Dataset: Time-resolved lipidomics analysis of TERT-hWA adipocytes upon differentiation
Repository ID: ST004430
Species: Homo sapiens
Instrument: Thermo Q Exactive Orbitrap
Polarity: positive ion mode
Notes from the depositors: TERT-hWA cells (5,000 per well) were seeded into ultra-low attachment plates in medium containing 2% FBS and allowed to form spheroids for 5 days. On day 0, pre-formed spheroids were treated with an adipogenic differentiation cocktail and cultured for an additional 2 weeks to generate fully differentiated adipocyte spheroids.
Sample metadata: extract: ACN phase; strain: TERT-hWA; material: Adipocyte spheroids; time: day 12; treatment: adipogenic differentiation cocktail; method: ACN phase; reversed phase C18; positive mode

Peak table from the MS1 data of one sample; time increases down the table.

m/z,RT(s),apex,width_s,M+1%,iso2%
606.7881,1428,4.8e4,82,-,-
297.2792,1428,4.6e4,50,-,-
845.7995,1428,4.6e4,13,-,-
750.5593,1431,5.5e4,95,-,-
344.1857,1433,6.3e4,32,-,-
462.1471,1433,6.2e4,101,-,-
427.2462,1433,5.4e4,188,-,-
563.8224,1436,5.1e4,93,-,-
326.2543,1436,5.1e4,220,-,-
283.1757,1439,5.5e4,66,-,-
300.1138,1439,5.3e4,61,-,-
268.1546,1439,4.4e4,19,-,-
562.5206,1441,6.2e4,98,-,-
309.2839,1441,6.0e4,252,-,-
400.2976,1444,5.4e4,53,-,-
327.3820,1444,5.3e4,64,-,-
380.2284,1444,5.0e4,53,-,-
279.1941,1444,4.4e4,26,-,-
439.8725,1446,5.2e4,66,-,-
359.8592,1446,4.4e4,37,-,-
954.7570,1449,4.7e4,26,-,-
448.3508,1452,5.7e4,138,-,-
307.3040,1452,4.4e4,24,-,-
355.1733,1454,4.6e4,24,-,-
330.2642,1454,4.5e4,24,-,-
631.8094,1454,4.4e4,16,-,-
616.8165,1457,1.1e5,925,-,-
291.1568,1457,5.3e4,103,-,-
514.8765,1457,5.1e4,19,-,-
349.2372,1457,4.7e4,24,-,-
614.8195,1460,1.5e5,920,-,-
613.1836,1460,5.5e4,66,-,-
304.2124,1460,4.3e4,27,-,-
531.4779,1460,4.3e4,19,-,-
387.1360,1460,4.2e4,40,-,-
421.8889,1462,6.5e4,61,-,-
286.1653,1462,4.5e4,58,-,-
583.8799,1465,1.5e5,861,-,-
441.2107,1465,5.9e4,172,-,-
301.1635,1465,5.7e4,90,-,-
315.1498,1465,5.6e4,220,-,-
262.0507,1465,5.3e4,69,-,-
367.2100,1465,4.7e4,37,-,-
353.2302,1465,4.4e4,37,-,-
276.1447,1465,4.2e4,24,-,-
310.2006,1468,6.2e4,330,-,-
407.2796,1468,5.1e4,77,-,-
297.2058,1470,4.4e4,24,-,-
406.2805,1473,5.4e4,27,-,-
830.8079,1476,5.3e4,27,-,-
463.1315,1476,5.3e4,72,-,-
560.4239,1476,4.0e4,21,-,-
556.9443,1478,5.6e4,122,-,-
295.9427,1478,5.2e4,122,-,-
478.9273,1478,4.5e4,19,-,-
263.1631,1478,4.3e4,13,-,-
300.8958,1481,5.3e4,24,-,-
364.9311,1481,4.6e4,32,-,-
651.8675,1484,1.1e5,799,-,-
462.1471,1484,6.9e4,56,-,-
682.8070,1486,1.2e5,914,-,-
300.1138,1486,5.3e4,122,-,-
258.2069,1486,5.1e4,27,-,-
291.1936,1486,5.0e4,24,-,-
381.3413,1486,4.5e4,19,-,-
279.1936,1486,4.1e4,16,-,-
327.3818,1489,5.9e4,24,-,-
336.2382,1492,4.5e4,32,-,-
585.4773,1492,4.5e4,82,-,-
261.1312,1494,6.7e4,777,-,-
349.2371,1494,5.2e4,27,-,-
298.2459,1497,6.6e4,127,-,-
820.7789,1497,5.3e4,53,-,-
613.1839,1497,5.2e4,96,-,-
538.8006,1497,4.8e4,90,-,-
252.0507,1499,5.0e4,50,-,-
568.3254,1499,4.6e4,48,-,-
332.9158,1499,4.3e4,21,-,-
374.3269,1502,4.8e4,50,-,-
273.1390,1505,6.1e4,85,-,-
329.2304,1505,5.7e4,32,-,-
328.2484,1505,5.5e4,130,-,-
323.1826,1505,4.4e4,13,-,-
355.1735,1507,6.0e4,98,-,-
310.9133,1507,5.3e4,98,-,-
286.2745,1507,4.7e4,24,-,-
538.1642,1510,5.6e4,127,-,-
339.1784,1510,5.4e4,58,-,-
305.1722,1510,5.0e4,45,-,-
330.2641,1515,5.5e4,74,-,-
271.0331,1515,4.9e4,24,-,-
659.5141,1515,4.7e4,21,-,-
456.2305,1518,6.3e4,210,-,-
606.7878,1521,5.1e4,56,-,-
269.0746,1523,7.1e4,151,-,-
300.2537,1523,5.8e4,29,-,-
295.9426,1523,5.7e4,35,-,-
283.1756,1523,5.4e4,50,-,-
371.8850,1523,4.6e4,45,-,-
322.2228,1523,4.4e4,16,-,-
439.8722,1526,6.2e4,80,-,-
421.8890,1526,4.8e4,29,-,-
560.4238,1526,4.4e4,24,-,-
470.8126,1529,6.0e4,297,-,-
387.1362,1529,4.2e4,42,-,-
307.3042,1531,5.1e4,40,-,-
310.9133,1534,4.4e4,11,-,-
672.5264,1537,5.9e4,271,-,-
604.7907,1537,4.8e4,32,-,-
803.5442,1537,4.2e4,19,-,-
371.1013,1539,4.6e4,19,-,-
311.2947,1542,4.9e4,27,-,-
257.2115,1542,4.6e4,37,-,-
297.2053,1542,4.2e4,24,-,-
391.3113,1542,3.9e4,13,-,-
344.0351,1545,5.9e4,109,-,-
272.2588,1550,6.3e4,461,-,-
369.2980,1550,5.7e4,27,-,-
563.8221,1550,5.2e4,64,-,-
538.1466,1550,4.9e4,58,-,-
422.3269,1553,1.7e5,748,-,-
488.9563,1553,8.1e4,598,-,-
310.2005,1553,6.9e4,143,-,-
563.3708,1553,6.1e4,133,-,-
258.2068,1553,5.6e4,64,-,-
380.2285,1553,5.1e4,58,-,-
353.2301,1553,4.7e4,56,-,-
402.3581,1555,5.4e4,138,-,-
456.2304,1555,4.8e4,19,-,-
362.2271,1555,4.7e4,13,-,-
325.2211,1558,5.6e4,37,-,-
631.8097,1558,4.7e4,58,-,-
670.8382,1561,5.3e4,186,-,-
303.9853,1561,4.9e4,19,-,-
320.2435,1563,6.7e4,633,-,-
328.2484,1563,5.7e4,53,-,-
601.4724,1563,5.2e4,27,-,-
555.4667,1563,5.0e4,35,-,-
594.6025,1563,4.6e4,35,-,-
326.2543,1566,6.1e4,82,-,-
462.1473,1566,5.6e4,37,-,-
364.1751,1566,4.9e4,24,-,-
478.9273,1569,5.3e4,29,-,-
268.1992,1569,4.6e4,40,-,-
748.8547,1571,4.6e4,27,-,-
777.8121,1571,4.4e4,24,-,-
818.7817,1574,5.9e4,40,-,-
585.4494,1574,5.1e4,29,-,-
365.3460,1574,4.9e4,19,-,-
289.1776,1576,5.8e4,292,-,-
276.2618,1576,4.6e4,21,-,-
460.3063,1579,5.4e4,16,-,-
371.8852,1579,5.1e4,16,-,-
556.9443,1579,4.8e4,37,-,-
323.1823,1579,4.7e4,13,-,-
659.5145,1579,4.2e4,24,-,-
355.2819,1582,7.5e4,61,-,-
273.1390,1582,6.1e4,48,-,-
341.2671,1582,6.0e4,53,-,-
286.1653,1582,5.2e4,56,-,-
301.9882,1587,5.2e4,32,-,-
680.8671,1590,6.8e4,162,-,-
346.0320,1590,5.5e4,98,-,-
305.2454,1592,8.5e4,707,-,-
322.2956,1592,5.9e4,117,-,-
555.1773,1595,5.8e4,34,-,-
276.1446,1595,5.7e4,119,-,-
353.1940,1595,5.7e4,212,-,-
367.2103,1595,5.6e4,74,-,-
563.8223,1595,5.1e4,42,-,-
291.1569,1598,6.1e4,88,-,-
408.3324,1598,4.7e4,37,-,-
538.8005,1600,5.5e4,101,-,-
344.1049,1603,1.3e5,1154,-,-
555.4664,1603,5.4e4,32,-,-
306.2641,1603,4.9e4,16,-,-
256.0796,1603,4.5e4,24,-,-
538.1464,1606,6.6e4,80,-,-
336.2384,1606,5.5e4,58,-,-
389.1124,1606,5.4e4,50,-,-
429.3195,1606,5.2e4,69,-,-
298.2459,1608,6.7e4,207,-,-
463.1315,1608,6.1e4,61,-,-
258.2069,1608,5.7e4,24,-,-
546.3437,1611,1.4e5,485,-,-
301.9883,1611,6.7e4,37,-,-
638.6569,1611,5.6e4,101,-,-
562.5206,1614,9.1e4,398,-,-
377.3268,1614,8.2e4,802,-,-
456.2303,1614,5.9e4,74,-,-
409.9179,1614,5.0e4,32,-,-
299.1851,1614,4.7e4,19,-,-
290.2773,1614,4.6e4,40,-,-
462.1470,1616,4.8e4,35,-,-
339.2886,1616,4.3e4,24,-,-
764.5751,1619,2.0e5,496,-,-
314.1963,1619,1.4e5,831,-,-
384.3473,1619,5.7e4,19,-,-
418.2439,1619,5.3e4,32,-,-
369.2975,1619,5.3e4,27,-,-
